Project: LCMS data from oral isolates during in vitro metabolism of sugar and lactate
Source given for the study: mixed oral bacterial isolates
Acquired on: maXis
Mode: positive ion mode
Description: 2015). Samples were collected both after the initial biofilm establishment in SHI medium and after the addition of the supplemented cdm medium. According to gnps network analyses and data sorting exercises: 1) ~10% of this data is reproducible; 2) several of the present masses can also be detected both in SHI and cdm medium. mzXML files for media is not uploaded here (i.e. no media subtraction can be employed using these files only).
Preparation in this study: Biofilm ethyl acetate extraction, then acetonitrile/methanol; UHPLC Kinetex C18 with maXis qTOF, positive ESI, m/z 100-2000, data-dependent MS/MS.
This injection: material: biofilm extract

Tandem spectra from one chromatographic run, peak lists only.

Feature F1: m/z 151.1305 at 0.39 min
m_z <- c(135.1037, 134.0963, 151.1312, 136.1065, 106.0649, 120.0794, 127.9896, 125.0281, 113.9556, 105.0359)
abundance <- c(999, 375, 327, 222, 140, 135, 59, 57, 53, 51)

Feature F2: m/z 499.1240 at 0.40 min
m_z <- c(261.0565, 262.0584, 229.0292, 293.2059, 359.2433, 233.0091, 292.2327, 180.0202, 263.0634, 265.1784)
abundance <- c(999, 123, 119, 67, 54, 50, 46, 44, 44, 44)

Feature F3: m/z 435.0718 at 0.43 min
m_z <- c(229.0308, 231.0464, 199.0237, 230.0316, 261.0528, 277.0401, 136.9282, 200.9932, 334.9863, 195.9494)
abundance <- c(999, 830, 143, 123, 123, 107, 105, 100, 100, 97)

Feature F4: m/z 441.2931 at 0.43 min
m_z <- c(231.0468, 229.0328, 233.0645, 261.0539, 232.0532, 213.0344, 230.0354, 291.9974, 156.9810, 315.9802)
abundance <- c(999, 215, 164, 152, 134, 133, 125, 122, 120, 96)

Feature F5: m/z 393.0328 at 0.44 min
m_z <- c(275.0062, 156.9808, 174.9913, 293.0172, 193.0018, 138.9696, 165.9845, 149.0230, 157.9885, 276.0059)
abundance <- c(999, 589, 519, 328, 159, 144, 115, 96, 94, 81)

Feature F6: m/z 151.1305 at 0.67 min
m_z <- c(135.1045, 134.0952, 151.1304, 132.0022, 136.1092, 120.0777, 107.0710, 115.8820, 96.0480, 121.0786)
abundance <- c(999, 406, 275, 105, 90, 75, 73, 59, 57, 52)

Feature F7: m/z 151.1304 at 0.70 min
m_z <- c(135.1031, 134.0950, 151.1308, 120.0813, 136.1060, 132.0020, 124.0730, 133.0046, 134.9488, 94.0631)
abundance <- c(999, 294, 214, 156, 118, 102, 62, 56, 56, 54)

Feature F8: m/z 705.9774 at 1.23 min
m_z <- c(644.0061, 705.9799, 645.0176, 685.9662, 643.7639, 622.0262, 540.0143, 384.2076, 437.9878, 562.0010)
abundance <- c(999, 208, 162, 120, 118, 113, 111, 102, 100, 95)

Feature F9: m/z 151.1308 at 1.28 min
m_z <- c(135.1038, 134.0960, 151.1295, 111.0047, 120.0789, 136.1078, 129.0195, 138.0258, 139.0249, 120.0101)
abundance <- c(999, 543, 401, 180, 179, 175, 141, 99, 98, 86)

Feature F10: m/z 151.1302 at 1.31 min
m_z <- c(135.1033, 134.0946, 151.1285, 136.1077, 132.0034, 111.0090, 120.0788, 120.0167, 127.0299, 115.0245)
abundance <- c(999, 384, 222, 172, 133, 95, 87, 85, 85, 83)

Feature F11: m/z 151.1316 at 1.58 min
m_z <- c(135.1043, 134.0979, 120.0795, 136.1058, 151.1320, 104.0042, 116.9277, 135.1292, 128.0165, 106.0643)
abundance <- c(999, 304, 261, 211, 133, 92, 91, 87, 80, 79)

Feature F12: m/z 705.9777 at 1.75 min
m_z <- c(644.0098, 705.9742, 645.0028, 602.0153, 622.0280, 622.0124, 213.9748, 644.0918, 115.0352, 517.5693)
abundance <- c(999, 398, 312, 291, 156, 123, 102, 95, 92, 90)

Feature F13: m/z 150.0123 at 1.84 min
m_z <- c(135.1046, 134.0954, 136.1082, 125.0213, 133.0665, 134.9418, 120.0861, 92.0549, 105.0358, 135.0204)
abundance <- c(999, 317, 206, 83, 79, 79, 75, 67, 61, 58)

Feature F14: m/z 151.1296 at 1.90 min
m_z <- c(135.1030, 134.0963, 132.0013, 119.0202, 136.1079, 139.0203, 134.9372, 112.9528, 151.1328, 120.0799)
abundance <- c(999, 409, 156, 146, 130, 130, 120, 111, 111, 103)

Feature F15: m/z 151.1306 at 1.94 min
m_z <- c(135.1051, 151.1318, 134.0972, 138.0552, 132.0029, 136.1056, 110.0110, 117.0654, 110.0548, 88.0121)
abundance <- c(999, 587, 383, 212, 192, 189, 177, 174, 162, 159)

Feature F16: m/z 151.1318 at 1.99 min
m_z <- c(135.1037, 151.1299, 134.0971, 87.0104, 149.1258, 105.0317, 132.0026, 136.1053, 147.0768, 121.0829)
abundance <- c(999, 455, 365, 181, 152, 141, 137, 135, 124, 122)

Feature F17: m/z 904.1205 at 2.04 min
m_z <- c(644.0061, 283.1086, 645.0102, 284.1026, 483.8492, 440.0307, 673.8901, 646.0212, 740.9266, 815.5740)
abundance <- c(999, 283, 202, 192, 80, 79, 79, 78, 77, 77)

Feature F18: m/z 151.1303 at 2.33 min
m_z <- c(135.1039, 134.0950, 151.1314, 120.0820, 136.1080, 112.9718, 107.0730, 128.0187, 100.9580, 132.0000)
abundance <- c(999, 565, 290, 216, 205, 125, 114, 93, 91, 73)

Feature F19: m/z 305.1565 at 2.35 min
m_z <- c(305.1555, 303.2202, 189.1750, 168.9823, 174.9929, 131.0038, 303.1959, 120.9319, 213.0035, 128.9911)
abundance <- c(999, 104, 69, 61, 60, 55, 55, 54, 54, 52)

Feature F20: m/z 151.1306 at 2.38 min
m_z <- c(135.1044, 134.0965, 151.1311, 136.1010, 120.0816, 133.9980, 146.0264, 109.0093, 128.0210, 90.9773)
abundance <- c(999, 478, 279, 237, 180, 124, 119, 114, 110, 105)

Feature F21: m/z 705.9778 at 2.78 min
m_z <- c(644.0105, 645.0046, 354.9970, 646.0043, 402.0302, 346.9994, 276.1529, 485.4705, 602.0314, 365.1251)
abundance <- c(999, 233, 171, 171, 146, 134, 122, 122, 118, 104)

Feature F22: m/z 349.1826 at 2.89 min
m_z <- c(349.1816, 109.1049, 227.0597, 331.3208, 130.9998, 292.1264, 305.1500, 184.9401, 222.9044, 285.9415)
abundance <- c(999, 109, 107, 107, 106, 104, 104, 99, 90, 87)

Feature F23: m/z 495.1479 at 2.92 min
m_z <- c(495.1463, 375.1987, 331.9514, 195.0559, 282.0977, 415.2089, 371.0470, 356.9268, 265.0907, 186.9425)
abundance <- c(999, 153, 133, 127, 125, 117, 111, 107, 105, 101)

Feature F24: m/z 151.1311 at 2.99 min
m_z <- c(135.1043, 134.0965, 151.1302, 136.1060, 128.0480, 121.0808, 146.0264, 120.0777, 117.0698, 137.0771)
abundance <- c(999, 340, 279, 120, 70, 68, 62, 59, 58, 58)

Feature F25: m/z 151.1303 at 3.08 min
m_z <- c(135.1038, 134.0980, 136.1070, 151.1311, 135.0092, 110.9745, 117.0633, 128.0210, 121.0830, 132.0011)
abundance <- c(999, 408, 213, 146, 100, 80, 74, 72, 70, 70)

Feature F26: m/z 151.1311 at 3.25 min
m_z <- c(135.1027, 134.0981, 120.0798, 136.1062, 151.1300, 116.9341, 130.9673, 133.0390, 105.0501, 107.0668)
abundance <- c(999, 442, 258, 213, 209, 109, 94, 88, 75, 74)

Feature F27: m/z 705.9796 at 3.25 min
m_z <- c(644.0051, 705.9818, 645.0026, 622.0203, 513.9373, 456.1610, 623.0528, 646.0023, 443.2173, 296.1163)
abundance <- c(999, 369, 183, 130, 126, 123, 119, 114, 105, 99)

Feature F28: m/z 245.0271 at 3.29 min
m_z <- c(245.0279, 120.0820, 179.0360, 119.9621, 119.0809, 178.0707, 241.9888, 171.1103, 205.0423, 157.8908)
abundance <- c(999, 235, 166, 162, 153, 153, 142, 135, 135, 131)

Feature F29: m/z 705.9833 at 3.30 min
m_z <- c(644.0106, 645.0014, 705.9807, 569.4213, 337.0982, 524.2144, 645.0502, 602.0175, 393.9860, 360.3414)
abundance <- c(999, 257, 205, 174, 153, 147, 145, 143, 136, 132)

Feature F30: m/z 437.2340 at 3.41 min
m_z <- c(437.2345, 202.9588, 385.1011, 415.1075, 310.0225, 391.2611, 137.9920, 337.9795, 174.8954, 346.9659)
abundance <- c(999, 57, 49, 46, 42, 41, 41, 39, 36, 34)

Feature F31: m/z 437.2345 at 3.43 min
m_z <- c(437.2358, 242.9774, 394.1599, 356.1998, 159.1160, 310.1601, 383.0496, 147.9833, 277.1227, 381.2249)
abundance <- c(999, 51, 51, 48, 47, 46, 45, 44, 44, 44)

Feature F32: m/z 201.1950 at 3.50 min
m_z <- c(201.1959, 160.1671, 139.0061, 138.0224, 156.9768, 197.1321, 127.0253, 128.9498, 137.9610, 168.9641)
abundance <- c(999, 192, 165, 162, 158, 158, 155, 151, 139, 139)

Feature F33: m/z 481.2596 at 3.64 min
m_z <- c(481.2611, 285.9818, 441.2882, 303.9691, 435.0685, 115.9570, 247.9883, 280.1390, 441.0625, 242.9619)
abundance <- c(999, 150, 142, 138, 120, 114, 114, 114, 110, 102)

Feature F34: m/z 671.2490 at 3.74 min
m_z <- c(671.2545, 438.9794, 378.9319, 400.0811, 458.4849, 300.9165, 641.0295, 207.0335, 283.0379, 580.1042)
abundance <- c(999, 107, 101, 96, 94, 90, 90, 86, 86, 86)

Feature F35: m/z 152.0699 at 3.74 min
m_z <- c(150.1285, 135.1027, 134.0958, 136.1062, 132.9632, 108.0803, 99.9925, 104.0529, 109.9818, 108.9864)
abundance <- c(999, 797, 279, 135, 74, 70, 66, 66, 58, 55)

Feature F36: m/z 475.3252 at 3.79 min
m_z <- c(475.3252, 295.1031, 391.0366, 331.1033, 245.9896, 429.2844, 338.8581, 404.2396, 466.9998, 255.8788)
abundance <- c(999, 142, 140, 135, 131, 116, 113, 113, 109, 107)

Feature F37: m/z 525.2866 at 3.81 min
m_z <- c(525.2870, 295.1513, 287.0868, 511.4435, 297.9513, 372.2248, 469.8513, 318.1806, 453.4786, 427.3034)
abundance <- c(999, 176, 153, 151, 149, 144, 138, 135, 133, 131)

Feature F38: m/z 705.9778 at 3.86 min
m_z <- c(644.0052, 645.0176, 705.9863, 602.0359, 269.9572, 622.0315, 646.0126, 685.9910, 301.8355, 375.9779)
abundance <- c(999, 236, 173, 165, 163, 136, 125, 123, 117, 115)

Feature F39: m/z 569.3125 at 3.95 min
m_z <- c(569.3110, 546.1422, 567.3953, 478.9846, 276.9868, 410.9778, 541.1214, 251.1290, 211.1023, 416.2273)
abundance <- c(999, 105, 90, 88, 84, 82, 81, 80, 78, 75)

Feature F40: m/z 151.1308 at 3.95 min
m_z <- c(135.1040, 134.0944, 151.1303, 136.1034, 120.0806, 131.9988, 106.0581, 110.0108, 104.0427, 138.0902)
abundance <- c(999, 310, 299, 264, 253, 137, 106, 106, 104, 96)

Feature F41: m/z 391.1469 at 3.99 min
m_z <- c(391.1442, 349.0031, 149.0228, 360.0116, 314.9584, 356.8480, 195.1505, 131.0018, 340.1762, 388.6595)
abundance <- c(999, 180, 156, 153, 115, 100, 97, 94, 93, 93)

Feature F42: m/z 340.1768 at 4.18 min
m_z <- c(340.1759, 151.1375, 105.0357, 186.0022, 337.6831, 282.1478, 265.0323, 296.9581, 260.0984, 295.1404)
abundance <- c(999, 129, 119, 117, 110, 109, 103, 102, 100, 93)

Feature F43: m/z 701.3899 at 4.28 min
m_z <- c(701.3917, 644.0081, 645.0117, 500.4360, 522.4981, 426.9950, 375.0871, 318.0458, 622.2683, 546.0308)
abundance <- c(999, 389, 150, 84, 83, 82, 76, 71, 70, 68)

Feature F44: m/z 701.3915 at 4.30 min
m_z <- c(701.3911, 644.0038, 318.0316, 521.9841, 687.1706, 280.0525, 629.3829, 698.9590, 441.0124, 412.9330)
abundance <- c(999, 904, 161, 156, 147, 143, 136, 134, 131, 129)

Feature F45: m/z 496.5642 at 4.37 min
m_z <- c(473.5656, 474.0601, 390.0692, 166.9832, 399.0678, 474.5611, 482.5707, 391.0738, 278.0643, 167.9906)
abundance <- c(999, 687, 446, 408, 377, 352, 341, 306, 288, 283)

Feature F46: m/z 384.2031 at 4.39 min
m_z <- c(384.2034, 381.6904, 314.2101, 331.2110, 276.1462, 352.0072, 362.0171, 373.7162, 313.2061, 341.0195)
abundance <- c(999, 117, 64, 63, 60, 58, 58, 58, 57, 57)

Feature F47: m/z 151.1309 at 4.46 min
m_z <- c(135.1041, 151.1308, 134.0972, 120.0786, 136.1078, 107.0730, 122.0978, 132.0103, 119.0397, 118.9659)
abundance <- c(999, 422, 253, 186, 120, 75, 72, 68, 67, 64)

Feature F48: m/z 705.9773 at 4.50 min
m_z <- c(644.0107, 602.0070, 488.5712, 272.9640, 460.8915, 517.1168, 572.7889, 317.1131, 454.2844, 456.9734)
abundance <- c(999, 332, 241, 234, 228, 221, 192, 185, 182, 182)

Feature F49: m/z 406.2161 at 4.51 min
m_z <- c(406.2157, 361.0521, 347.1587, 224.9892, 185.0183, 233.9182, 289.0697, 364.9577, 268.1030, 149.0262)
abundance <- c(999, 116, 111, 102, 101, 98, 91, 91, 90, 88)

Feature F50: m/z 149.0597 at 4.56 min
m_z <- c(135.1040, 134.0967, 136.1100, 106.0070, 108.0828, 149.0626, 120.0833, 135.0296, 94.0649, 110.0130)
abundance <- c(999, 259, 146, 115, 75, 65, 63, 61, 59, 58)

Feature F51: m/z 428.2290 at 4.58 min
m_z <- c(428.2295, 188.1007, 425.7137, 225.0339, 262.1276, 321.9940, 385.2182, 425.7579, 222.0346, 408.0740)
abundance <- c(999, 111, 69, 67, 66, 64, 63, 58, 57, 57)

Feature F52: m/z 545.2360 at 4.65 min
m_z <- c(545.2384, 494.2698, 494.7562, 542.2346, 390.9582, 509.0026, 495.2487, 276.1462, 502.2504, 424.4409)
abundance <- c(999, 280, 244, 214, 161, 148, 144, 136, 131, 127)

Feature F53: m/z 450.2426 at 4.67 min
m_z <- c(450.2412, 447.7288, 362.1003, 254.0739, 241.1166, 270.0356, 209.1579, 401.0290, 297.1858, 436.1028)
abundance <- c(999, 199, 114, 110, 106, 103, 100, 100, 97, 97)

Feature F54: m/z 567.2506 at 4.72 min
m_z <- c(567.2470, 564.2372, 516.7772, 495.9982, 517.2776, 207.0564, 516.2805, 302.0222, 404.9123, 565.7357)
abundance <- c(999, 441, 252, 216, 189, 187, 170, 165, 160, 155)

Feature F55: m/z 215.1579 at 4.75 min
m_z <- c(215.1587, 159.0958, 103.0338, 123.0421, 125.9883, 180.0762, 145.9591, 195.0282, 174.9925, 195.0588)
abundance <- c(999, 339, 213, 179, 162, 151, 148, 142, 133, 133)

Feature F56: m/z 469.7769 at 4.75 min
m_z <- c(461.2638, 294.9907, 232.1258, 356.9156, 373.0509, 468.2215, 389.9553, 251.1008, 316.8898, 469.7734)
abundance <- c(999, 410, 394, 394, 394, 379, 368, 358, 352, 352)

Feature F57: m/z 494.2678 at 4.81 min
m_z <- c(494.2670, 483.2751, 483.7838, 474.0658, 177.1148, 351.1863, 491.7932, 175.1351, 492.2980, 261.9828)
abundance <- c(999, 111, 98, 80, 78, 76, 71, 67, 67, 66)

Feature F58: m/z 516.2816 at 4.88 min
m_z <- c(516.2805, 513.2743, 232.1107, 333.8397, 317.1628, 507.3069, 437.2091, 507.2710, 405.1327, 361.1694)
abundance <- c(999, 157, 99, 93, 90, 90, 87, 81, 80, 79)

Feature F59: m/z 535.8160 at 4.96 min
m_z <- c(424.0555, 378.0608, 399.0746, 238.9982, 166.0895, 322.1620, 409.1692, 441.4680, 283.0579, 483.9586)
abundance <- c(999, 842, 819, 795, 782, 759, 759, 746, 734, 734)

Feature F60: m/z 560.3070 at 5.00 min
m_z <- c(560.3074, 557.8160, 433.1551, 140.1425, 289.1508, 395.9240, 432.1556, 513.0424, 514.9826, 320.1742)
abundance <- c(999, 291, 110, 104, 97, 94, 94, 88, 88, 86)

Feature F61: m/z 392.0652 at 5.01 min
m_z <- c(369.0064, 338.9987, 360.0101, 167.9902, 304.0523, 270.9684, 365.8934, 258.0578, 319.0261, 363.0704)
abundance <- c(999, 762, 697, 690, 568, 510, 496, 481, 481, 481)

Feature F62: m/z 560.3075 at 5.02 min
m_z <- c(560.3062, 392.8943, 390.8968, 396.9044, 432.1525, 140.1465, 557.8384, 243.9222, 557.7431, 558.2867)
abundance <- c(999, 347, 311, 311, 292, 279, 262, 227, 199, 197)

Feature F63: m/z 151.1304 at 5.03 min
m_z <- c(135.1044, 134.0953, 151.1301, 136.1079, 120.0805, 119.0809, 128.0199, 89.9400, 98.9603, 104.0101)
abundance <- c(999, 342, 303, 178, 147, 65, 58, 57, 57, 56)

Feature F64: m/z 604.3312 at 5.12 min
m_z <- c(604.3350, 601.8481, 520.1849, 419.5063, 254.1373, 331.9005, 287.1440, 281.1358, 379.0519, 365.1438)
abundance <- c(999, 292, 176, 127, 122, 114, 108, 107, 107, 105)

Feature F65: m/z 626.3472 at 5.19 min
m_z <- c(623.0313, 626.3445, 624.0342, 622.0300, 541.0082, 393.9729, 443.0039, 456.9859, 333.9419, 616.3595)
abundance <- c(999, 426, 375, 287, 115, 78, 70, 67, 66, 66)

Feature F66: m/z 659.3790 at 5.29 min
m_z <- c(474.3528, 364.7104, 413.2848, 282.0342, 382.9560, 433.4883, 609.9333, 547.4825, 363.0704, 455.0268)
abundance <- c(999, 920, 855, 841, 841, 802, 789, 736, 723, 723)

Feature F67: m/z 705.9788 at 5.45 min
m_z <- c(644.0092, 645.0090, 557.4088, 602.0393, 705.9772, 590.5236, 564.7770, 622.7996, 344.8598, 490.8260)
abundance <- c(999, 188, 175, 173, 151, 136, 130, 127, 125, 123)

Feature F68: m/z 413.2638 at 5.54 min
m_z <- c(391.0740, 400.0897, 392.0827, 278.0756, 413.2652, 165.9792, 248.0674, 241.0599, 154.0829, 248.0165)
abundance <- c(999, 315, 272, 263, 209, 196, 192, 183, 170, 164)

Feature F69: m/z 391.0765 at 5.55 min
m_z <- c(391.0764, 248.0648, 166.9864, 249.0716, 255.0745, 167.9930, 262.0567, 278.0740, 267.0742, 349.0022)
abundance <- c(999, 211, 204, 194, 147, 119, 118, 114, 111, 111)

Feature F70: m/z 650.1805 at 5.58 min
m_z <- c(650.1789, 519.1428, 531.1469, 592.1886, 591.1695, 513.1475, 532.1442, 518.1394, 550.6396, 603.3356)
abundance <- c(999, 320, 200, 183, 182, 174, 171, 167, 133, 129)

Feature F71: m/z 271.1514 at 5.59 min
m_z <- c(271.1517, 110.9921, 214.0475, 207.1136, 225.1354, 128.0592, 252.9964, 195.0504, 136.9560, 148.0293)
abundance <- c(999, 102, 85, 79, 79, 78, 78, 75, 74, 74)

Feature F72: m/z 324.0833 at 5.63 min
m_z <- c(157.0957, 237.0152, 114.0519, 158.1015, 285.2789, 290.0111, 301.0995, 239.0136, 235.0396, 167.9956)
abundance <- c(999, 181, 176, 131, 92, 92, 92, 91, 86, 84)

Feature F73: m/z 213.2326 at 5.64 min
m_z <- c(213.2329, 211.1432, 95.0908, 188.0654, 137.1005, 138.9898, 130.1646, 167.0579, 167.9903, 157.1674)
abundance <- c(999, 237, 169, 157, 141, 136, 131, 129, 127, 124)

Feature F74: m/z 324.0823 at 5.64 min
m_z <- c(157.0965, 237.0140, 158.1020, 301.0374, 303.0677, 175.9842, 222.9609, 193.9874, 311.0081, 150.0654)
abundance <- c(999, 701, 260, 150, 143, 141, 141, 139, 137, 134)

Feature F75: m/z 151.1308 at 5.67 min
m_z <- c(135.1040, 151.1306, 134.0963, 136.1067, 110.9754, 148.1165, 132.9632, 118.0697, 120.0810, 149.1161)
abundance <- c(999, 390, 343, 212, 55, 53, 50, 49, 47, 43)

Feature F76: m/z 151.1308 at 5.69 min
m_z <- c(135.1041, 134.0963, 151.1308, 136.1086, 120.0816, 104.0610, 122.0966, 121.0906, 132.0062, 133.9371)
abundance <- c(999, 280, 226, 158, 150, 50, 50, 42, 41, 41)

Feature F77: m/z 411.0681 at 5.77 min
m_z <- c(391.0746, 248.0646, 400.0826, 392.0751, 278.0816, 165.9783, 166.9846, 255.0763, 390.0758, 269.0698)
abundance <- c(999, 336, 296, 279, 240, 237, 219, 156, 137, 109)

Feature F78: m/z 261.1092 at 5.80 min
m_z <- c(261.1098, 259.1438, 190.9558, 213.0500, 219.0408, 244.0956, 189.9258, 141.0717, 149.0141, 241.1661)
abundance <- c(999, 71, 70, 69, 67, 59, 58, 56, 55, 55)

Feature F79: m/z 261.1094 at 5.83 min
m_z <- c(261.1092, 126.0024, 168.9978, 127.0591, 157.1041, 259.0051, 176.9465, 174.9929, 259.1724, 150.8906)
abundance <- c(999, 103, 81, 80, 74, 73, 69, 67, 65, 61)

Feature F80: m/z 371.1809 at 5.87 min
m_z <- c(243.9371, 338.9970, 349.0069, 335.3177, 189.9505, 327.8956, 360.0092, 342.2372, 329.9957, 356.9488)
abundance <- c(999, 746, 539, 525, 506, 506, 493, 467, 460, 454)

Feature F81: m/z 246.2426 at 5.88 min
m_z <- c(246.2425, 228.2294, 182.9855, 147.0117, 120.0778, 156.0905, 229.2332, 100.9321, 166.9447, 201.1597)
abundance <- c(999, 113, 56, 53, 49, 49, 49, 45, 44, 43)

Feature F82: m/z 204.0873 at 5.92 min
m_z <- c(202.2159, 204.0858, 159.0658, 101.9498, 164.0745, 130.0667, 144.0371, 172.1089, 174.0963, 114.9562)
abundance <- c(999, 155, 110, 105, 92, 84, 84, 83, 81, 78)

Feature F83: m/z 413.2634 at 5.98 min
m_z <- c(391.0750, 400.0777, 257.0710, 242.0725, 248.0734, 413.2592, 269.0707, 401.0838, 165.9809, 249.0757)
abundance <- c(999, 438, 357, 317, 286, 266, 244, 220, 213, 191)

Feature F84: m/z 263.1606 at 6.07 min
m_z <- c(263.1611, 261.1287, 180.9518, 228.9891, 217.0718, 186.1108, 245.0262, 174.0648, 149.1307, 175.9155)
abundance <- c(999, 925, 305, 275, 270, 257, 249, 240, 236, 231)

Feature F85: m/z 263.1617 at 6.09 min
m_z <- c(263.1617, 261.1379, 174.0069, 174.1487, 218.1726, 161.0473, 160.0412, 173.0448, 196.0550, 175.0139)
abundance <- c(999, 156, 118, 108, 107, 100, 95, 82, 82, 81)

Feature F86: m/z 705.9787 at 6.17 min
m_z <- c(644.0127, 602.0174, 645.0146, 615.9297, 124.0818, 502.0577, 493.2274, 509.9682, 563.0140, 193.1179)
abundance <- c(999, 223, 179, 175, 150, 150, 148, 137, 133, 130)

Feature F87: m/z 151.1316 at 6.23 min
m_z <- c(135.1037, 134.0963, 136.1084, 151.1306, 120.0811, 129.0594, 93.0716, 120.0547, 121.0859, 137.1113)
abundance <- c(999, 458, 276, 257, 94, 76, 69, 58, 55, 52)

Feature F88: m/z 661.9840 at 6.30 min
m_z <- c(659.9850, 640.9864, 155.1024, 518.0356, 428.0936, 385.9999, 539.8676, 374.9521, 210.1203, 633.1843)
abundance <- c(999, 242, 183, 183, 169, 167, 165, 158, 156, 156)

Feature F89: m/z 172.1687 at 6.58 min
m_z <- c(172.1678, 132.0021, 142.0766, 90.9811, 88.9518, 100.9900, 147.0792, 130.1600, 110.9712, 131.9279)
abundance <- c(999, 350, 198, 153, 139, 137, 123, 112, 110, 108)

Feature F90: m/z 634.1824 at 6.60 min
m_z <- c(634.1874, 575.1531, 632.1803, 575.1707, 576.2067, 591.1508, 539.9323, 576.1746, 454.9461, 273.9248)
abundance <- c(999, 513, 352, 276, 215, 194, 168, 168, 161, 151)

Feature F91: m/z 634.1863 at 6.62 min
m_z <- c(634.1876, 575.1722, 632.1729, 576.1669, 591.1738, 516.1585, 395.1165, 341.4053, 573.1953, 358.2025)
abundance <- c(999, 617, 473, 325, 188, 158, 140, 128, 123, 110)

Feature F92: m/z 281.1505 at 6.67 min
m_z <- c(281.1483, 131.0038, 161.0651, 247.2399, 135.0112, 179.9587, 190.9557, 279.1639, 214.9249, 188.9151)
abundance <- c(999, 141, 137, 124, 116, 110, 110, 110, 107, 105)

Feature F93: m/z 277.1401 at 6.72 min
m_z <- c(277.1418, 192.9935, 115.0373, 109.0695, 112.9232, 212.9456, 266.0085, 231.0990, 257.2433, 222.9906)
abundance <- c(999, 116, 98, 88, 81, 81, 80, 76, 76, 75)

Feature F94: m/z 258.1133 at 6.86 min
m_z <- c(258.1117, 150.0903, 137.0811, 178.1208, 179.1271, 152.0690, 194.1148, 211.1184, 136.0708, 212.1151)
abundance <- c(999, 507, 482, 418, 362, 336, 221, 219, 170, 126)

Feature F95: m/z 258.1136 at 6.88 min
m_z <- c(258.1121, 137.0795, 152.0666, 150.0896, 179.1296, 211.1159, 178.1189, 122.0550, 194.1151, 138.0845)
abundance <- c(999, 564, 349, 344, 300, 300, 249, 178, 178, 173)

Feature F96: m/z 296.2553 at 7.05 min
m_z <- c(296.2567, 257.2504, 247.1148, 199.0089, 141.0457, 275.1716, 254.9122, 181.0927, 219.1116, 188.0763)
abundance <- c(999, 164, 147, 143, 141, 136, 130, 128, 126, 124)

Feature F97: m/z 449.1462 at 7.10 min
m_z <- c(393.0854, 337.0240, 449.1477, 163.0153, 338.0312, 394.0941, 220.9300, 427.8345, 214.9804, 356.9985)
abundance <- c(999, 573, 372, 160, 158, 146, 145, 135, 126, 113)

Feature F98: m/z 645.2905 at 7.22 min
m_z <- c(581.2369, 582.2410, 494.2299, 613.2603, 297.1231, 409.1579, 295.1107, 583.2454, 253.0939, 463.2101)
abundance <- c(999, 767, 725, 681, 509, 336, 308, 300, 297, 282)

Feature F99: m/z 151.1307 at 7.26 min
m_z <- c(135.1043, 134.0972, 151.1309, 136.1068, 120.0809, 106.0663, 132.0050, 135.1315, 137.1090, 119.0701)
abundance <- c(999, 476, 280, 165, 115, 59, 56, 50, 38, 36)

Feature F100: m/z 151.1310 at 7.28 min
m_z <- c(135.1040, 134.0962, 151.1315, 136.1070, 120.0806, 93.0717, 122.0962, 137.1122, 139.0274, 107.0710)
abundance <- c(999, 326, 223, 184, 105, 44, 43, 35, 22, 20)
